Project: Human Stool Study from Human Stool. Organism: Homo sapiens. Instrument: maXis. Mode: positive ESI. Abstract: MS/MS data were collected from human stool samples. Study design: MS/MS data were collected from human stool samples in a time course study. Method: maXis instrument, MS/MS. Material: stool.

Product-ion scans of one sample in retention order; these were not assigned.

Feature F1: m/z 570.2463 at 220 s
{"peak_list": [[108.045, 12], [130.017, 3], [156.011, 100], [157.013, 11], [158.008, 6], [223.106, 3], [285.020, 79], [286.021, 10], [287.016, 24], [288.019, 3]]}

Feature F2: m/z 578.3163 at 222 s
{"peak_list": [[57.018, 6], [96.087, 5], [117.154, 6], [120.082, 7], [171.114, 7], [173.128, 11], [174.129, 7], [182.077, 7], [183.113, 17], [187.110, 6], [197.129, 6], [197.161, 6], [201.121, 9], [204.100, 9], [206.098, 5], [215.140, 6], [229.147, 9], [245.081, 6], [245.134, 6], [249.118, 6], [255.890, 5], [262.132, 5], [279.133, 100], [280.136, 10], [282.181, 5], [285.021, 8], [295.070, 6], [295.158, 7], [357.254, 6], [364.148, 9], [378.197, 12], [403.678, 6], [404.225, 6], [415.059, 6], [434.933, 5], [479.246, 6]]}

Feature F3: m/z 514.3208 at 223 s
{"peak_list": [[110.095, 12], [115.042, 12], [136.077, 28], [137.076, 17], [141.041, 14], [169.098, 13], [171.111, 13], [173.127, 14], [185.128, 35], [187.107, 100], [187.142, 13], [188.147, 22], [189.108, 14], [201.124, 17], [212.141, 12], [215.141, 17], [215.172, 12], [229.153, 53], [240.131, 16], [241.138, 13], [242.149, 15], [255.153, 14], [285.147, 16], [286.139, 16], [295.128, 12], [302.118, 17], [328.676, 12], [330.195, 13], [340.082, 12], [341.213, 14], [368.227, 16], [375.081, 12], [399.063, 12], [458.199, 21], [459.202, 12], [512.253, 16]]}

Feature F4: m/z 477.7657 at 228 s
{"peak_list": [[120.082, 30], [127.052, 37], [127.087, 51], [129.067, 33], [129.102, 100], [144.074, 27], [147.113, 27], [155.081, 49], [165.102, 23], [171.075, 34], [181.061, 23], [183.149, 29], [184.074, 24], [185.092, 31], [186.120, 26], [188.102, 39], [199.069, 47], [209.089, 36], [211.142, 37], [213.088, 62], [216.095, 42], [224.103, 70], [225.103, 28], [226.116, 43], [238.080, 24], [244.129, 56], [255.107, 26], [260.196, 54], [307.139, 39], [325.151, 33], [341.180, 39], [353.146, 25], [359.191, 24], [375.222, 49], [472.275, 83], [473.283, 36]]}

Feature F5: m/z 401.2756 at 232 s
{"peak_list": [[107.046, 16], [110.072, 18], [118.068, 15], [120.081, 17], [125.025, 15], [129.102, 25], [131.062, 14], [143.118, 100], [155.082, 17], [159.106, 17], [167.076, 19], [171.113, 27], [180.079, 19], [184.103, 16], [185.163, 26], [187.089, 26], [187.143, 17], [189.096, 14], [197.159, 36], [199.182, 14], [213.158, 17], [214.121, 17], [221.095, 15], [222.000, 22], [223.101, 16], [229.153, 70], [230.159, 16], [240.138, 16], [244.080, 17], [244.124, 15], [245.133, 21], [256.056, 17], [271.148, 16], [311.179, 16], [332.065, 15], [399.239, 20]]}

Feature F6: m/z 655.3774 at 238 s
{"peak_list": [[115.089, 9], [120.083, 11], [132.104, 13], [136.077, 23], [158.094, 13], [159.088, 10], [186.087, 10], [198.124, 15], [201.123, 8], [207.118, 7], [214.163, 9], [215.138, 9], [224.103, 7], [226.118, 100], [227.121, 10], [229.157, 8], [239.113, 8], [242.154, 8], [263.092, 9], [266.111, 18], [269.121, 7], [283.142, 9], [307.142, 12], [339.202, 23], [355.230, 19], [382.241, 7], [411.201, 11], [412.197, 7], [445.224, 8], [453.270, 15], [470.295, 33], [471.296, 24], [472.298, 8], [524.280, 8], [541.332, 7], [601.271, 7]]}

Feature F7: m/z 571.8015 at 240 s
{"peak_list": [[101.076, 30], [120.081, 39], [127.049, 38], [132.102, 27], [144.076, 24], [155.043, 34], [155.117, 24], [172.073, 100], [173.129, 27], [181.097, 42], [183.117, 29], [200.136, 34], [226.116, 25], [228.137, 36], [229.153, 24], [230.080, 25], [231.091, 26], [235.110, 27], [240.135, 36], [255.146, 31], [256.144, 25], [258.165, 28], [263.102, 27], [268.135, 29], [272.167, 48], [285.163, 42], [287.122, 31], [327.198, 42], [351.224, 31], [352.201, 78], [353.204, 28], [369.224, 89], [383.150, 26], [422.218, 24], [497.284, 62], [569.315, 80]]}

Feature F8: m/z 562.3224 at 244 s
{"peak_list": [[120.081, 22], [136.077, 4], [139.090, 4], [157.097, 14], [158.101, 6], [167.089, 5], [171.114, 10], [183.145, 6], [184.116, 5], [185.094, 24], [186.096, 7], [187.066, 4], [187.143, 6], [195.077, 4], [207.113, 4], [215.139, 100], [216.143, 28], [217.137, 7], [229.152, 4], [233.166, 25], [234.165, 5], [235.111, 6], [243.178, 4], [244.133, 4], [254.151, 4], [261.159, 11], [284.159, 9], [302.173, 24], [303.172, 4], [304.175, 4], [312.145, 5], [348.192, 6], [389.170, 4], [431.236, 6], [449.244, 5], [499.311, 5]]}

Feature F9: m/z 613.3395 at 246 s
{"peak_list": [[104.055, 15], [120.080, 20], [129.100, 13], [134.104, 8], [136.074, 12], [162.033, 8], [197.008, 8], [215.139, 11], [217.075, 8], [223.052, 9], [223.111, 10], [227.105, 10], [229.077, 7], [245.107, 8], [250.080, 7], [258.118, 8], [259.090, 7], [260.134, 9], [263.085, 7], [268.125, 9], [302.172, 11], [311.217, 9], [313.187, 10], [321.123, 7], [342.138, 8], [359.686, 8], [364.156, 10], [405.214, 10], [410.211, 10], [430.240, 11], [435.692, 8], [441.251, 8], [498.206, 11], [507.544, 8], [514.185, 8], [613.340, 100]]}

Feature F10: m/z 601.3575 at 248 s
{"peak_list": [[120.082, 35], [129.102, 47], [132.104, 59], [143.117, 67], [155.077, 24], [157.096, 36], [159.099, 24], [169.132, 23], [171.112, 100], [173.089, 77], [197.127, 29], [201.085, 54], [203.138, 43], [215.141, 47], [225.154, 25], [227.177, 28], [228.137, 49], [242.148, 93], [242.186, 22], [243.131, 76], [270.180, 67], [285.153, 23], [299.171, 40], [313.219, 26], [321.133, 38], [332.180, 33], [341.213, 66], [343.193, 24], [357.180, 45], [370.240, 26], [371.231, 28], [398.244, 34], [399.225, 29], [445.282, 23], [470.261, 50], [483.325, 27]]}

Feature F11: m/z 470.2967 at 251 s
{"peak_list": [[112.048, 18], [120.078, 46], [120.103, 15], [129.102, 73], [136.079, 16], [157.136, 18], [159.089, 32], [173.130, 100], [174.137, 15], [185.160, 27], [189.122, 19], [193.104, 18], [198.125, 25], [199.105, 28], [201.109, 22], [207.108, 18], [215.133, 15], [227.100, 33], [229.115, 19], [229.155, 85], [230.149, 22], [243.133, 21], [245.191, 21], [249.031, 15], [257.078, 15], [263.144, 19], [264.139, 19], [290.127, 17], [300.066, 15], [310.149, 15], [325.152, 20], [328.178, 17], [343.091, 16], [373.181, 18], [402.231, 17], [447.270, 16]]}

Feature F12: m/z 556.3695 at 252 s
{"peak_list": [[132.102, 12], [136.077, 20], [141.102, 9], [159.096, 11], [172.114, 8], [173.134, 13], [182.085, 11], [182.126, 8], [199.181, 34], [211.142, 11], [212.136, 8], [213.093, 8], [217.119, 65], [218.120, 17], [219.140, 10], [227.098, 7], [227.177, 40], [228.175, 9], [229.154, 100], [230.156, 17], [257.128, 9], [258.147, 10], [260.157, 8], [261.145, 8], [284.121, 12], [297.156, 8], [309.143, 8], [330.202, 8], [348.189, 9], [355.161, 10], [367.163, 8], [413.187, 8], [444.110, 7], [454.227, 9], [541.243, 9], [554.280, 9]]}

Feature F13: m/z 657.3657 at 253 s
{"peak_list": [[110.070, 9], [120.081, 7], [136.082, 10], [143.119, 9], [171.075, 6], [171.148, 7], [173.133, 10], [182.079, 6], [200.136, 10], [201.086, 6], [203.078, 6], [215.141, 9], [228.128, 9], [229.156, 8], [251.118, 6], [303.907, 6], [310.089, 6], [313.040, 6], [314.164, 6], [316.178, 7], [317.176, 6], [326.184, 9], [329.200, 6], [347.155, 11], [358.229, 7], [384.191, 6], [415.184, 6], [415.704, 6], [445.174, 6], [446.665, 6], [461.827, 6], [495.920, 6], [576.763, 7], [655.230, 6], [655.270, 10], [657.366, 100]]}

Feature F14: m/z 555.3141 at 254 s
{"peak_list": [[120.081, 2], [127.088, 5], [129.102, 3], [155.084, 11], [169.169, 3], [183.149, 6], [195.112, 3], [199.178, 3], [200.138, 4], [217.116, 6], [227.101, 8], [227.176, 4], [229.154, 100], [230.157, 12], [240.096, 4], [240.133, 3], [241.082, 2], [244.129, 5], [257.136, 3], [258.107, 2], [258.143, 4], [266.110, 3], [284.123, 7], [301.150, 4], [342.236, 3], [350.135, 3], [355.158, 8], [356.161, 3], [412.184, 7], [413.177, 6], [466.235, 3], [511.249, 3], [513.277, 3], [523.243, 4], [541.262, 5], [542.268, 3]]}

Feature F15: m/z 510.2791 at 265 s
{"peak_list": [[120.082, 100], [121.084, 13], [130.064, 7], [131.049, 9], [132.083, 8], [136.077, 7], [137.048, 8], [157.132, 9], [165.101, 27], [166.089, 8], [169.099, 12], [183.113, 19], [209.090, 7], [215.105, 14], [215.139, 16], [217.082, 10], [217.109, 8], [227.104, 11], [229.154, 11], [238.124, 7], [245.074, 14], [251.117, 11], [259.108, 8], [269.126, 16], [270.129, 7], [276.129, 16], [288.197, 11], [304.165, 8], [321.127, 10], [357.116, 8], [384.151, 9], [384.256, 13], [401.181, 8], [401.285, 9], [406.151, 8], [472.236, 7]]}

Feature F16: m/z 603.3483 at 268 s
{"peak_list": [[120.082, 40], [121.081, 22], [169.130, 31], [172.119, 25], [173.130, 24], [181.099, 23], [186.122, 18], [195.080, 24], [199.117, 24], [201.120, 19], [208.116, 18], [209.104, 25], [215.140, 36], [227.102, 17], [228.133, 25], [229.152, 100], [230.151, 29], [233.162, 29], [243.139, 20], [251.155, 17], [255.156, 18], [261.158, 37], [303.082, 17], [309.136, 19], [326.171, 18], [334.107, 18], [353.137, 18], [361.202, 23], [375.203, 32], [382.073, 19], [392.141, 21], [429.181, 18], [530.250, 21], [531.601, 19], [533.247, 17], [560.028, 21]]}

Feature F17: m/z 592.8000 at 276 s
{"peak_list": [[110.072, 67], [120.079, 25], [129.067, 23], [157.060, 33], [174.087, 49], [184.073, 15], [185.055, 25], [189.088, 26], [202.082, 38], [209.141, 31], [215.139, 17], [217.081, 34], [217.116, 13], [220.105, 17], [229.155, 100], [230.157, 13], [235.118, 18], [237.132, 20], [259.094, 32], [263.135, 16], [296.095, 12], [313.111, 14], [330.193, 17], [331.122, 15], [338.094, 13], [348.203, 34], [354.160, 16], [356.105, 13], [366.210, 27], [367.215, 22], [372.182, 28], [384.200, 37], [390.199, 24], [443.136, 19], [460.173, 21], [465.286, 18]]}

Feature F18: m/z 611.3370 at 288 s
{"peak_list": [[115.081, 16], [120.079, 16], [136.079, 14], [137.068, 16], [151.052, 12], [159.093, 15], [164.074, 17], [167.088, 16], [171.151, 12], [207.120, 12], [209.133, 15], [215.136, 18], [255.110, 13], [265.120, 12], [295.065, 12], [313.159, 12], [319.172, 15], [340.133, 12], [343.163, 35], [344.173, 24], [345.178, 52], [346.183, 12], [349.185, 12], [359.103, 16], [373.181, 13], [423.239, 16], [461.018, 13], [469.245, 14], [470.268, 35], [471.261, 14], [484.245, 16], [486.253, 40], [558.764, 12], [591.310, 14], [609.322, 16], [611.336, 100]]}

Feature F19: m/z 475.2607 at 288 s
{"peak_list": [[120.080, 14], [136.078, 30], [143.114, 12], [171.155, 9], [174.090, 8], [187.084, 15], [187.142, 11], [195.115, 16], [209.124, 15], [216.128, 10], [220.149, 10], [223.100, 9], [231.159, 9], [233.147, 9], [253.188, 8], [255.118, 8], [256.105, 10], [267.119, 10], [270.136, 12], [308.077, 9], [308.170, 8], [329.173, 8], [330.195, 10], [339.050, 10], [342.164, 14], [347.176, 10], [348.151, 11], [368.258, 8], [370.269, 10], [395.266, 17], [396.280, 13], [402.074, 10], [414.242, 9], [440.196, 8], [473.304, 11], [475.262, 100]]}

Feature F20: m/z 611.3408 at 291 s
{"peak_list": [[120.082, 10], [124.078, 10], [129.102, 9], [142.067, 14], [142.086, 10], [159.092, 14], [166.088, 14], [171.146, 12], [173.128, 10], [174.090, 11], [203.110, 10], [215.140, 9], [216.131, 11], [217.081, 12], [218.102, 9], [229.145, 13], [237.121, 9], [244.129, 16], [256.137, 11], [263.139, 12], [264.146, 10], [270.115, 11], [285.119, 11], [329.158, 9], [344.172, 11], [345.178, 68], [345.234, 15], [346.182, 30], [395.215, 13], [441.217, 16], [470.263, 100], [471.268, 47], [486.257, 71], [487.263, 32], [488.262, 11], [611.341, 87]]}

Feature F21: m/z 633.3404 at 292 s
{"peak_list": [[120.080, 57], [133.085, 59], [136.075, 65], [147.079, 44], [166.082, 67], [169.132, 77], [173.092, 42], [180.100, 87], [201.248, 42], [203.100, 66], [217.105, 61], [245.146, 73], [260.957, 42], [279.130, 69], [291.175, 51], [300.144, 58], [315.163, 47], [319.993, 48], [334.152, 50], [340.191, 47], [349.185, 78], [357.084, 53], [357.179, 45], [363.138, 62], [387.220, 56], [399.383, 53], [419.117, 43], [426.232, 52], [441.240, 49], [453.185, 42], [496.271, 44], [510.210, 100], [528.209, 42], [567.237, 48], [630.823, 46], [631.307, 63]]}

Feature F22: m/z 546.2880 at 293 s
{"peak_list": [[110.072, 9], [132.079, 12], [143.045, 8], [144.078, 7], [159.090, 100], [160.091, 15], [164.067, 10], [173.130, 9], [185.160, 13], [187.079, 10], [188.075, 6], [201.125, 8], [202.125, 6], [263.137, 15], [270.152, 7], [273.175, 11], [274.113, 28], [286.129, 6], [301.151, 34], [301.191, 6], [302.114, 7], [302.153, 7], [303.118, 8], [318.180, 18], [319.171, 7], [346.083, 7], [353.109, 8], [357.110, 8], [359.152, 7], [360.114, 6], [361.178, 7], [385.147, 6], [389.113, 6], [473.182, 7], [487.694, 6], [544.197, 6]]}

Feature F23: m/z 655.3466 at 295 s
{"peak_list": [[133.085, 12], [157.133, 20], [159.090, 16], [166.085, 15], [167.079, 12], [173.125, 19], [210.110, 16], [215.136, 34], [229.153, 25], [243.109, 14], [244.125, 19], [256.031, 12], [262.144, 12], [270.144, 14], [283.131, 12], [305.155, 15], [313.195, 13], [316.167, 16], [327.399, 12], [379.133, 14], [384.179, 13], [391.167, 13], [397.235, 12], [412.227, 15], [427.253, 12], [437.226, 15], [440.443, 15], [468.252, 13], [474.102, 16], [478.080, 13], [504.258, 15], [539.223, 13], [559.681, 14], [639.346, 13], [652.330, 19], [655.339, 100]]}

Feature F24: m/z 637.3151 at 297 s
{"peak_list": [[180.100, 3], [199.101, 2], [271.136, 2], [285.158, 3], [329.142, 2], [343.160, 41], [343.221, 3], [344.168, 100], [345.172, 24], [346.173, 3], [468.239, 3], [469.250, 16], [470.253, 8], [512.232, 14], [513.228, 5], [637.315, 28]]}

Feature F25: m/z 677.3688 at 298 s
{"peak_list": [[110.073, 42], [120.087, 38], [141.078, 39], [145.059, 42], [148.077, 38], [174.961, 38], [177.103, 56], [187.108, 75], [201.120, 82], [224.107, 39], [229.154, 59], [242.144, 39], [258.108, 39], [299.047, 42], [305.152, 39], [318.177, 38], [328.220, 43], [337.097, 41], [344.174, 39], [346.072, 40], [350.130, 100], [379.160, 38], [386.044, 43], [389.138, 37], [401.205, 38], [434.147, 39], [437.227, 50], [445.957, 40], [455.130, 43], [458.226, 42], [481.244, 68], [674.317, 87], [674.356, 65], [675.259, 40], [675.342, 68], [675.393, 45]]}

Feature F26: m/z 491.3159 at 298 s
{"peak_list": [[45.972, 7], [110.075, 7], [120.079, 59], [132.102, 7], [147.046, 8], [157.135, 7], [185.161, 9], [194.078, 7], [215.136, 10], [217.133, 8], [219.149, 20], [224.179, 8], [230.151, 8], [231.167, 22], [233.163, 100], [234.164, 20], [245.092, 8], [261.158, 41], [261.228, 7], [263.130, 12], [265.151, 7], [279.160, 11], [282.101, 7], [282.131, 7], [285.142, 7], [317.125, 9], [334.163, 7], [341.131, 7], [347.148, 13], [365.195, 11], [365.708, 9], [378.220, 10], [401.094, 8], [409.167, 7], [451.135, 8], [489.150, 7]]}

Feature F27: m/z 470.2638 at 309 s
{"peak_list": [[94.071, 6], [109.042, 7], [110.077, 8], [116.072, 7], [120.084, 11], [130.067, 7], [150.094, 13], [166.085, 14], [172.072, 11], [173.074, 6], [180.100, 12], [187.107, 10], [194.081, 13], [194.121, 7], [199.180, 28], [227.176, 12], [228.135, 7], [245.185, 9], [261.153, 7], [264.106, 7], [272.153, 9], [277.108, 9], [285.161, 9], [301.156, 11], [303.166, 7], [308.125, 7], [313.219, 7], [336.952, 7], [344.176, 7], [344.853, 7], [345.181, 100], [346.184, 39], [347.210, 7], [358.266, 6], [454.343, 6], [470.262, 71]]}

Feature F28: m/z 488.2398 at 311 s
{"peak_list": [[120.078, 28], [128.067, 11], [142.051, 13], [147.038, 12], [148.074, 11], [151.040, 11], [159.095, 15], [162.132, 11], [164.066, 17], [185.148, 11], [189.049, 15], [192.076, 12], [196.106, 16], [204.139, 12], [229.098, 11], [230.185, 12], [235.072, 11], [245.129, 12], [246.153, 12], [286.094, 12], [302.151, 11], [312.115, 12], [320.099, 13], [331.215, 13], [345.145, 46], [345.198, 11], [346.138, 16], [347.197, 11], [350.022, 12], [356.106, 15], [361.189, 19], [371.180, 12], [396.114, 12], [405.173, 12], [451.736, 11], [474.357, 100]]}

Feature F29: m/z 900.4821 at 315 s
{"peak_list": [[155.072, 6], [159.093, 7], [173.126, 13], [185.091, 5], [201.124, 17], [213.086, 9], [254.144, 6], [274.115, 5], [284.119, 13], [287.141, 18], [288.146, 5], [302.110, 23], [304.164, 22], [304.207, 5], [305.171, 7], [314.207, 25], [315.208, 5], [371.167, 10], [385.245, 18], [386.244, 9], [397.200, 9], [399.165, 41], [417.174, 8], [442.209, 6], [470.205, 13], [498.238, 7], [499.233, 5], [516.244, 100], [517.249, 28], [518.259, 6], [584.277, 5], [587.280, 39], [588.286, 10], [755.398, 5], [783.397, 11], [900.489, 20]]}

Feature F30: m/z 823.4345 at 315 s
{"peak_list": [[101.076, 13], [119.070, 19], [120.082, 25], [155.068, 16], [155.117, 24], [183.113, 25], [185.095, 18], [200.140, 94], [201.120, 20], [215.138, 100], [228.135, 65], [229.136, 24], [235.110, 13], [243.151, 16], [267.144, 30], [295.143, 14], [302.170, 31], [303.174, 17], [313.151, 16], [354.171, 13], [357.182, 20], [364.175, 13], [375.202, 50], [376.198, 21], [379.158, 13], [382.172, 21], [496.220, 16], [522.267, 39], [523.262, 19], [524.273, 13], [609.299, 25], [621.324, 13], [805.435, 16], [806.423, 16], [814.612, 14], [823.422, 26]]}

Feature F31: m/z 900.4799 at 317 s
{"peak_list": [[136.074, 13], [140.909, 9], [141.059, 9], [173.128, 10], [184.057, 9], [201.124, 13], [213.085, 20], [254.157, 10], [302.105, 10], [304.163, 26], [305.163, 20], [314.209, 20], [315.206, 11], [338.848, 9], [342.195, 10], [357.243, 14], [385.244, 14], [386.243, 11], [397.204, 9], [399.169, 28], [409.164, 10], [419.186, 11], [424.176, 10], [442.230, 9], [470.224, 11], [473.700, 10], [482.291, 14], [498.230, 10], [515.880, 9], [516.246, 100], [517.245, 17], [527.155, 10], [587.282, 20], [588.293, 13], [814.288, 9], [900.478, 29]]}

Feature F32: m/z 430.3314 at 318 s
{"peak_list": [[115.055, 16], [130.065, 100], [131.064, 24], [133.083, 15], [143.074, 15], [147.094, 15], [170.053, 14], [180.099, 27], [187.090, 14], [192.060, 15], [194.114, 41], [206.103, 14], [220.090, 14], [224.101, 14], [233.132, 14], [246.133, 17], [267.146, 14], [269.058, 15], [273.080, 17], [273.109, 16], [288.127, 15], [299.051, 16], [301.060, 15], [303.121, 14], [304.042, 16], [324.141, 23], [324.223, 14], [328.077, 16], [335.077, 19], [344.960, 16], [351.712, 14], [372.652, 16], [373.140, 16], [394.087, 15], [399.075, 14], [428.311, 17]]}

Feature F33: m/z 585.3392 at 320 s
{"peak_list": [[120.080, 28], [121.087, 15], [129.101, 22], [149.065, 23], [159.090, 97], [160.094, 31], [170.058, 18], [173.129, 13], [180.102, 20], [189.052, 14], [212.145, 14], [215.138, 18], [227.111, 27], [229.154, 100], [230.158, 17], [253.050, 17], [263.140, 13], [264.228, 14], [297.160, 17], [326.173, 17], [330.272, 16], [341.664, 13], [343.166, 58], [344.172, 14], [352.078, 13], [370.130, 13], [398.184, 13], [398.837, 14], [400.216, 15], [408.192, 15], [418.754, 14], [426.280, 14], [491.183, 13], [492.384, 14], [497.173, 14], [505.294, 17]]}

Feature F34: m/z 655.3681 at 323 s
{"peak_list": [[110.074, 10], [120.085, 15], [125.061, 7], [180.105, 10], [191.119, 6], [202.124, 7], [212.102, 7], [216.095, 6], [229.113, 8], [245.189, 6], [301.157, 19], [303.841, 8], [304.177, 9], [316.160, 8], [326.159, 7], [372.196, 9], [379.224, 6], [413.248, 7], [438.208, 7], [466.227, 22], [467.238, 7], [484.109, 7], [490.347, 7], [497.279, 7], [498.258, 100], [499.264, 37], [507.173, 8], [517.693, 6], [526.317, 6], [542.302, 7], [582.664, 6], [585.210, 7], [591.315, 12], [592.317, 10], [600.114, 6], [617.329, 15]]}

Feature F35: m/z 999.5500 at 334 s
{"peak_list": [[129.102, 14], [142.056, 15], [159.066, 14], [169.094, 12], [173.081, 11], [185.126, 12], [201.124, 23], [213.089, 19], [284.135, 14], [286.153, 17], [300.145, 14], [314.206, 45], [315.206, 12], [385.240, 32], [399.167, 58], [400.170, 31], [403.227, 15], [470.211, 15], [493.136, 13], [498.234, 55], [499.232, 18], [569.269, 24], [615.313, 100], [616.317, 39], [617.328, 14], [642.306, 14], [670.327, 21], [686.353, 39], [686.430, 16], [687.357, 19], [783.401, 19], [799.435, 12], [864.446, 13], [882.477, 26], [884.484, 14], [999.552, 47]]}

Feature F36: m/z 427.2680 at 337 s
{"peak_list": [[105.067, 15], [106.082, 17], [117.034, 17], [120.082, 21], [134.092, 16], [144.086, 16], [145.133, 15], [151.006, 15], [152.151, 20], [178.122, 15], [181.060, 15], [185.126, 15], [199.985, 19], [213.163, 15], [216.113, 15], [241.220, 20], [245.104, 15], [247.088, 15], [261.167, 16], [263.098, 15], [268.243, 20], [281.094, 17], [290.096, 15], [306.075, 28], [323.168, 17], [330.170, 16], [336.079, 16], [342.760, 14], [344.169, 19], [349.008, 20], [357.041, 15], [361.147, 16], [365.068, 15], [399.186, 18], [424.189, 16], [427.267, 100]]}

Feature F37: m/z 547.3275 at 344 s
{"peak_list": [[124.078, 7], [126.094, 8], [136.084, 8], [137.061, 8], [158.090, 7], [161.111, 7], [176.972, 7], [180.096, 11], [197.153, 7], [227.119, 9], [239.154, 10], [271.139, 10], [272.150, 22], [272.272, 8], [273.153, 18], [297.158, 39], [298.167, 100], [299.135, 8], [299.170, 26], [328.176, 7], [337.185, 7], [339.109, 9], [347.672, 7], [373.096, 7], [396.134, 8], [397.238, 10], [402.250, 7], [421.222, 8], [422.243, 54], [423.243, 31], [424.247, 12], [499.311, 7], [545.311, 7], [545.344, 9], [545.377, 8], [547.327, 48]]}

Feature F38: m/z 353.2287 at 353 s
{"peak_list": [[96.873, 8], [101.059, 7], [103.051, 8], [117.061, 7], [145.085, 8], [149.135, 7], [151.044, 7], [165.063, 7], [165.093, 9], [167.086, 8], [167.104, 7], [170.145, 8], [173.129, 7], [175.794, 7], [179.032, 7], [180.098, 7], [182.031, 7], [187.111, 10], [199.092, 8], [216.010, 7], [217.151, 7], [225.106, 9], [225.860, 7], [227.101, 10], [228.100, 9], [229.131, 8], [233.162, 7], [243.100, 7], [244.133, 8], [277.086, 7], [281.099, 12], [290.071, 7], [291.180, 10], [313.220, 10], [337.204, 9], [353.227, 100]]}

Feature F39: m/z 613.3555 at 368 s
{"peak_list": [[120.960, 5], [126.090, 7], [142.056, 6], [144.072, 6], [180.102, 100], [181.106, 17], [182.104, 6], [194.089, 5], [200.148, 6], [203.074, 6], [207.125, 5], [241.111, 5], [267.114, 5], [268.080, 5], [274.135, 5], [280.111, 7], [287.133, 6], [297.157, 7], [297.224, 6], [302.197, 7], [303.162, 8], [305.180, 6], [313.154, 6], [314.148, 6], [329.148, 6], [355.188, 6], [409.168, 6], [428.257, 7], [433.487, 6], [460.225, 5], [468.250, 17], [469.254, 8], [486.246, 11], [514.134, 7], [573.363, 6], [593.334, 6]]}

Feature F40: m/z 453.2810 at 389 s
{"peak_list": [[91.059, 10], [98.006, 9], [107.085, 10], [109.100, 9], [110.101, 10], [120.068, 10], [120.083, 12], [149.099, 9], [150.054, 10], [157.064, 11], [159.115, 9], [161.093, 9], [161.128, 12], [166.088, 9], [173.101, 9], [180.105, 16], [180.180, 9], [187.140, 10], [188.154, 9], [191.145, 9], [225.132, 10], [227.089, 9], [231.163, 10], [241.192, 11], [253.200, 12], [269.103, 10], [294.043, 9], [295.036, 9], [301.070, 9], [341.237, 15], [351.248, 19], [352.257, 12], [357.021, 9], [376.254, 11], [444.737, 10], [453.281, 100]]}
